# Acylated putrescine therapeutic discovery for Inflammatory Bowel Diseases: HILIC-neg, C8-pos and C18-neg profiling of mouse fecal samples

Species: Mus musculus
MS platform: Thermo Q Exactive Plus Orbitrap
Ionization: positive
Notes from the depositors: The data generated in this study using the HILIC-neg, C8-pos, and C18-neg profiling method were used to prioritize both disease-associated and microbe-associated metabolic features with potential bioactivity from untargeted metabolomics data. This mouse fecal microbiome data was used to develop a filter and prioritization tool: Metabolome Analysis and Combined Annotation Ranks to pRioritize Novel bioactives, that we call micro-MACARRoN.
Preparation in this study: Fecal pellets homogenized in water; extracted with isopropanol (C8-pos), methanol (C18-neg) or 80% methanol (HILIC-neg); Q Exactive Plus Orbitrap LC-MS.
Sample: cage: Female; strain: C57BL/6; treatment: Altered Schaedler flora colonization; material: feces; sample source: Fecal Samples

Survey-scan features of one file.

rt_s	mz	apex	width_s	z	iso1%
432	615.697	2.7e5	6	2	53
432	551.425	1.2e6	4	1	45
432	585.109	9.8e5	10	3	103
432	650.443	2.3e5	3	1	27
432	785.232	2.2e5	8	-	-
433	868.646	7.3e5	10	1	49
433	397.367	4.3e5	4	1	28
433	604.691	3.4e5	6	-	-
433	692.508	5.7e5	7	3	112
433	593.684	3.0e5	7	-	-
433	446.420	2.6e5	4	-	-
433	677.833	6.4e5	8	3	119
433	693.177	4.0e5	8	-	-
433	800.242	3.1e5	7	-	-
433	561.415	2.7e5	4	1	37
433	693.511	2.2e5	5	-	-
433	397.346	8.0e5	5	1	29
433	397.382	2.6e5	4	-	-
433	593.935	2.3e5	7	-	-
434	785.567	2.8e5	7	3	88
434	678.502	4.2e5	9	-	-
434	586.112	2.4e5	10	-	-
435	569.416	4.1e5	3	-	-
435	582.928	2.5e5	6	-	-
435	593.434	2.2e5	7	-	-
435	663.826	4.8e5	8	-	-
435	582.677	3.9e5	5	-	-
436	663.157	8.4e5	7	1	27
436	770.557	3.2e5	7	1	48
436	771.226	2.8e5	6	-	-
436	682.447	4.5e5	4	1	38
436	653.453	4.2e5	7	1	46
436	478.425	6.6e5	4	1	34
436	568.427	1.4e6	8	-	-
436	599.446	8.7e5	7	-	-
436	663.493	6.8e5	9	-	-
437	770.891	4.3e5	7	1	19
437	571.921	2.2e5	7	-	-
437	756.550	3.3e5	7	-	-
437	649.485	2.5e5	8	-	-
437	478.389	2.6e5	4	-	-
437	648.482	8.4e5	7	3	101
437	861.512	3.3e5	4	-	-
438	469.329	1.0e6	4	1	31
438	755.882	3.6e5	7	3	129
438	571.671	3.4e5	8	-	-
438	964.208	2.4e5	8	-	-
438	634.141	7.9e5	10	3	59
438	571.420	2.6e5	7	-	-
439	560.664	3.0e5	9	2	45
439	560.413	2.8e5	6	2	78
439	727.534	2.4e5	7	-	-
439	633.806	8.4e5	8	1	26
439	942.195	2.5e5	8	-	-
439	409.346	7.8e5	4	1	33
439	741.206	4.5e5	7	3	121
440	726.865	5.9e5	9	3	76
440	646.426	3.1e5	3	1	46
440	442.404	5.3e5	4	1	34
440	941.694	2.4e5	7	-	-
440	629.957	2.4e5	7	-	-
440	641.214	2.2e5	8	-	-
441	619.131	7.1e5	9	-	-
441	726.531	6.2e5	7	-	-
441	619.800	4.7e5	10	-	-
441	711.855	6.0e5	7	3	114
441	630.207	3.2e5	7	-	-
441	549.908	2.3e5	6	-	-
441	538.651	2.6e5	7	-	-
441	712.858	2.5e5	6	-	-
442	619.468	6.6e5	10	1	15
442	919.680	3.1e5	9	2	103
442	549.657	3.5e5	8	-	-
442	538.400	2.6e5	7	-	-
442	697.180	6.8e5	9	-	-
442	605.459	3.4e5	8	-	-
442	551.393	2.4e5	3	1	33
442	620.135	2.3e5	9	-	-
443	712.524	4.8e5	8	-	-
443	549.407	3.3e5	8	-	-
443	619.201	3.3e5	6	2	53
443	608.194	3.1e5	8	-	-
443	527.645	2.2e5	6	-	-
443	898.168	6.5e5	10	2	59
443	650.358	6.3e5	5	2	74
443	702.213	2.5e5	3	1	65
443	697.514	9.3e5	8	1	12
443	697.849	5.3e5	7	-	-
443	618.950	2.6e5	7	-	-
443	608.465	8.2e5	4	-	-
443	431.352	4.0e5	5	1	32
444	604.456	1.2e6	10	3	111
444	354.373	2.8e5	4	1	30
444	527.394	2.5e5	6	2	58
444	682.504	8.5e5	8	-	-
444	366.139	5.8e5	4	-	-
444	609.468	3.3e5	4	1	21
444	804.579	2.4e5	6	3	128
445	682.839	9.6e5	8	-	-
445	607.943	4.1e5	6	2	61
445	566.418	3.2e5	3	-	-
445	789.904	3.2e5	6	3	111
445	698.183	2.5e5	7	-	-
445	645.472	8.3e5	3	1	42
445	897.667	7.3e5	8	-	-
445	704.582	3.6e5	4	1	49
445	683.508	2.7e5	8	-	-
445	370.355	2.5e5	3	-	-
445	586.181	4.1e5	8	2	48
445	586.432	3.4e5	7	-	-
445	683.173	6.4e5	9	-	-
445	597.188	4.3e5	6	-	-
446	369.351	7.7e5	3	-	-
446	775.563	4.7e5	7	-	-
446	596.937	3.1e5	7	2	84
447	648.519	2.7e5	6	-	-
447	631.493	3.8e5	6	-	-
447	585.930	3.6e5	6	1	26
447	775.229	3.5e5	8	-	-
447	430.404	5.7e5	4	1	28
447	761.222	4.2e5	7	-	-
447	821.518	3.4e5	4	1	64
447	668.832	3.2e5	9	-	-
447	736.696	3.1e5	3	1	55
447	575.426	2.8e5	8	2	38
447	797.716	2.4e5	2	1	57
447	668.498	6.7e5	9	-	-
447	650.535	5.3e5	10	1	48
447	634.426	2.4e5	4	1	43
447	613.482	2.2e5	3	1	44
448	667.829	9.0e5	9	3	106
448	970.714	2.5e5	9	-	-
448	653.822	6.1e5	9	-	-
448	760.553	4.6e5	8	3	125
448	761.556	2.2e5	7	-	-
448	861.512	9.7e5	4	1	55
448	237.075	9.2e5	135	-	-
448	839.530	5.5e5	4	1	49
448	775.898	3.8e5	7	-	-
448	644.718	3.2e5	6	2	40
448	746.881	2.5e5	7	-	-
448	1099.709	8.7e5	4	-	-
448	655.492	6.3e5	9	1	48
448	575.174	4.2e5	8	2	46
448	564.418	3.6e5	2	-	-
448	655.724	2.5e5	7	-	-
449	653.154	9.4e5	10	3	94
449	553.389	9.4e5	4	1	31
449	746.212	6.7e5	8	3	71
449	574.924	4.0e5	7	-	-
449	654.157	3.4e5	8	-	-
449	971.216	2.8e5	7	-	-
450	745.878	6.0e5	7	-	-
450	644.467	2.3e5	6	2	93
450	564.168	4.2e5	8	-	-
450	731.537	8.4e5	7	-	-
450	633.711	4.2e5	6	2	39
451	638.478	9.7e5	10	3	122
451	657.592	6.4e5	3	1	42
451	731.871	5.5e5	7	-	-
451	622.705	5.0e5	6	-	-
451	563.917	3.3e5	8	-	-
451	516.425	3.0e5	3	1	32
451	574.483	1.3e6	9	-	-
451	553.161	3.8e5	7	2	37
451	552.910	3.6e5	7	2	83
451	622.454	3.6e5	6	-	-
451	565.432	3.1e5	4	-	-
451	633.460	3.0e5	3	2	92
451	731.202	6.7e5	8	1	42
451	838.936	2.2e5	7	-	-
452	429.394	5.8e5	3	-	-
452	569.385	5.1e5	4	1	38
452	927.691	3.7e5	9	-	-
452	541.904	3.3e5	8	1	18
452	451.375	1.1e6	4	1	30
452	564.430	8.3e5	3	-	-
452	716.527	7.8e5	8	3	118
452	446.420	7.1e5	4	1	25
452	926.688	5.8e5	9	2	112
452	575.486	5.3e5	9	1	26
452	615.498	4.3e5	7	1	44
452	717.531	3.3e5	6	-	-
452	948.701	3.1e5	9	2	107
452	824.596	2.5e5	5	-	-
452	402.394	1.1e6	3	1	25
452	409.383	1.0e6	3	1	33
452	405.372	8.2e5	5	1	31
452	444.420	6.6e5	3	-	-
452	624.806	4.8e5	9	-	-
452	542.155	4.4e5	7	-	-
452	442.404	4.2e5	5	1	33
452	622.955	3.7e5	5	-	-
452	748.696	2.7e5	3	1	44
452	623.206	2.2e5	5	-	-
452	407.349	5.7e5	3	1	25
452	611.698	5.0e5	6	2	38
452	427.378	4.1e5	4	1	24
452	702.855	3.2e5	7	-	-
452	395.367	3.1e5	4	1	36
